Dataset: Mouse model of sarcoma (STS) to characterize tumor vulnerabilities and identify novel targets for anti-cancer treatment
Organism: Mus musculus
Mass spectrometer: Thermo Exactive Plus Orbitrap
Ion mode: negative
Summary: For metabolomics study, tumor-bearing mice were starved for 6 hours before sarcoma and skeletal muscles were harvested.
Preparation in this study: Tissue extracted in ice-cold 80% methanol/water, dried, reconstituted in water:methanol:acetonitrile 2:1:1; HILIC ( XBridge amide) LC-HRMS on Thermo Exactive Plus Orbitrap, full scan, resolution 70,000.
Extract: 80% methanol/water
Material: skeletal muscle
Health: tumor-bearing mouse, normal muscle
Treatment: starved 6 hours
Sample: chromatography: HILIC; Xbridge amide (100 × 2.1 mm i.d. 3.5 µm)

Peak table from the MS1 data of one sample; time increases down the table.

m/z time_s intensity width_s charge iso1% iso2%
229.036 466 1.9e5 6 - - -
419.065 466 1.8e5 6 - - -
243.099 466 1.8e5 5 - - -
275.088 466 1.8e5 6 - - -
191.067 466 1.6e5 5 - - -
343.091 466 1.6e5 6 - - -
185.057 466 1.5e5 6 - - -
916.483 466 1.5e5 5 - - -
655.071 466 1.5e5 7 - - -
786.144 466 1.4e5 7 - - -
243.062 466 1.3e5 5 - - -
175.025 466 1.2e5 8 - - -
345.025 466 1.2e5 6 - - -
453.114 466 1.2e5 3 - - -
113.036 466 1.1e5 5 - - -
262.129 466 9.1e4 5 - - -
205.035 466 5.7e4 8 - - -
274.105 468 3.5e5 6 - - -
523.999 468 3.0e5 8 - - -
171.041 468 2.8e5 5 - - -
651.285 468 2.5e5 3 - - -
557.093 468 2.2e5 6 - - -
260.089 468 2.1e5 7 - - -
638.033 468 2.0e5 5 - - -
618.193 468 1.7e5 6 - - -
750.213 468 1.6e5 5 - - -
221.984 468 1.4e5 8 - - -
460.028 468 1.3e5 9 - - -
232.094 468 1.1e5 5 - - -
159.078 468 1.1e5 7 - - -
418.033 468 1.0e5 5 - - -
463.113 468 1.0e5 5 - - -
387.010 468 9.3e4 5 - - -
361.019 468 5.9e4 6 - - -
106.507 468 5.7e4 7 - - -
381.091 468 5.6e4 6 - - -
296.979 468 5.1e4 8 - - -
113.049 468 4.9e4 5 - - -
479.068 468 4.8e4 6 - - -
217.083 469 3.1e5 6 - - -
487.121 469 3.0e5 5 - - -
520.213 469 3.0e5 5 - - -
219.062 469 2.8e5 6 - - -
488.069 469 2.7e5 6 - - -
212.065 469 2.1e5 9 - - -
891.153 469 2.0e5 5 - - -
601.128 469 1.9e5 5 - - -
365.136 469 1.8e5 7 - - -
422.237 469 1.6e5 3 - - -
585.098 469 1.1e5 5 - - -
288.051 469 9.8e4 17 - - -
319.044 469 9.7e4 7 - - -
823.211 469 9.0e4 5 - - -
299.088 469 8.8e4 9 - - -
210.017 469 8.3e4 7 - - -
397.056 469 7.9e4 8 - - -
508.145 469 7.5e4 6 - - -
309.507 469 6.8e4 6 - - -
381.079 469 4.8e4 5 - - -
717.119 470 3.1e5 7 - - -
518.104 470 2.8e5 5 - - -
454.976 470 2.6e5 7 - - -
586.047 470 2.3e5 6 - - -
290.100 470 2.3e5 6 - - -
607.070 470 2.2e5 8 - - -
420.128 470 2.1e5 6 - - -
618.172 470 1.9e5 5 - - -
922.136 470 1.8e5 5 - - -
858.062 470 1.4e5 5 - - -
568.036 470 1.4e5 3 - - -
241.012 470 1.4e5 9 - - -
265.995 470 1.1e5 10 - - -
232.902 470 1.1e5 13 - - -
412.074 470 9.1e4 5 - - -
201.052 470 8.2e4 6 - - -
223.001 470 8.0e4 7 - - -
742.071 470 6.8e4 5 - - -
375.085 470 6.7e4 5 - - -
336.974 471 3.1e5 9 - - -
441.034 471 3.1e5 7 - - -
235.130 471 3.1e5 5 - - -
585.078 471 2.8e5 5 1 12 -
354.984 471 2.6e5 8 - - -
487.100 471 2.5e5 6 - - -
378.982 471 2.3e5 7 - - -
547.120 471 1.9e5 5 - - -
279.156 471 1.5e5 5 - - -
228.064 471 1.3e5 6 - - -
431.036 471 1.2e5 6 - - -
458.012 471 9.8e4 7 - - -
384.038 471 9.6e4 6 - - -
429.020 471 9.5e4 7 - - -
686.056 471 9.4e4 6 - - -
476.958 471 9.1e4 5 - - -
436.966 471 8.3e4 5 - - -
423.023 471 7.2e4 8 - - -
292.947 471 6.2e4 7 - - -
377.015 471 5.1e4 8 - - -
331.139 471 4.8e4 5 - - -
458.948 471 4.2e4 5 - - -
276.084 471 4.0e4 6 - - -
435.060 472 3.6e5 6 - - -
218.946 472 3.0e5 8 - - -
306.068 472 3.0e5 7 2 30 -
402.011 472 2.6e5 7 - - -
238.010 472 2.1e5 6 - - -
227.076 472 1.9e5 5 - - -
709.125 472 1.2e5 5 - - -
360.971 472 1.2e5 9 - - -
271.102 472 1.1e5 7 - - -
288.084 472 9.3e4 8 - - -
440.002 472 4.8e4 7 - - -
198.983 472 4.8e4 8 - - -
154.999 472 4.6e4 12 - - -
152.044 472 4.6e4 6 - - -
193.984 473 2.8e5 6 - - -
129.019 473 2.5e5 10 - - -
234.941 473 1.8e5 8 - - -
393.491 473 1.4e5 5 - - -
156.028 473 1.4e5 6 - - -
216.036 473 9.3e4 5 - - -
273.010 473 8.3e4 5 - - -
298.046 473 6.1e4 6 - - -
241.094 473 5.4e4 6 - - -
349.055 473 5.3e4 5 - - -
330.871 473 5.3e4 5 - - -
633.130 473 5.0e4 5 - - -
273.092 473 4.5e4 7 - - -
369.022 473 4.5e4 30 - - -
439.018 473 4.4e4 8 - - -
393.057 473 4.3e4 6 - - -
306.962 473 4.2e4 8 - - -
254.078 473 3.6e4 5 - - -
175.947 473 3.5e4 26 - - -
253.992 473 2.6e4 5 - - -
392.904 474 2.6e5 6 - - -
313.463 474 2.6e5 6 - - -
323.005 474 2.3e5 5 - - -
602.991 474 2.0e5 5 - - -
329.011 474 1.9e5 6 - - -
659.029 474 1.8e5 5 - - -
213.124 474 1.8e5 6 - - -
254.959 474 1.8e5 7 - - -
527.954 474 1.6e5 5 1 31 -
757.009 474 1.3e5 5 - - -
236.948 474 1.3e5 8 - - -
279.450 474 1.2e5 6 - - -
269.970 474 1.2e5 5 - - -
294.051 474 1.0e5 8 - - -
723.915 474 9.5e4 7 - - -
603.964 474 9.3e4 5 - - -
168.999 474 9.0e4 6 - - -
325.117 474 8.7e4 5 - - -
311.469 474 8.1e4 7 - - -
264.976 474 7.4e4 3 - - -
178.960 474 6.9e4 6 - - -
437.499 474 6.8e4 6 - - -
480.113 474 6.4e4 8 - - -
433.474 474 6.2e4 6 - - -
476.990 474 6.2e4 5 - - -
627.142 474 5.5e4 5 - - -
448.005 474 5.3e4 6 - - -
248.957 474 5.3e4 7 - - -
276.040 474 5.1e4 6 - - -
238.981 474 4.9e4 12 - - -
283.105 474 4.3e4 9 - - -
303.459 474 4.3e4 6 - - -
232.976 474 4.2e4 11 - - -
200.054 474 4.1e4 6 - - -
220.996 474 3.9e4 28 - - -
202.987 474 3.8e4 5 - - -
741.296 474 3.0e4 11 - - -
252.491 474 2.6e4 5 - - -
222.135 476 2.3e5 11 - - -
401.131 476 2.3e5 6 - - -
301.475 476 1.8e5 6 - - -
516.973 476 1.7e5 5 1 22 -
164.039 476 1.4e5 8 - - -
344.499 476 8.7e4 6 - - -
294.485 476 7.0e4 5 - - -
508.012 476 6.8e4 12 - - -
280.986 476 5.1e4 5 - - -
472.179 476 4.8e4 5 - - -
642.152 476 3.8e4 7 - - -
172.073 476 3.8e4 29 - - -
455.997 476 3.4e4 11 - - -
164.072 476 2.2e4 27 - - -
303.051 477 3.6e5 7 - - -
452.050 477 3.5e5 6 - - -
387.165 477 3.1e5 6 - - -
337.509 477 2.6e5 5 - - -
375.154 477 2.0e5 5 - - -
427.055 477 2.0e5 5 - - -
189.088 477 2.0e5 7 - - -
280.995 477 1.9e5 7 - - -
216.099 477 1.4e5 6 - - -
175.073 477 1.3e5 6 - - -
298.114 477 1.3e5 7 - - -
389.100 477 1.1e5 5 - - -
516.125 477 1.1e5 5 - - -
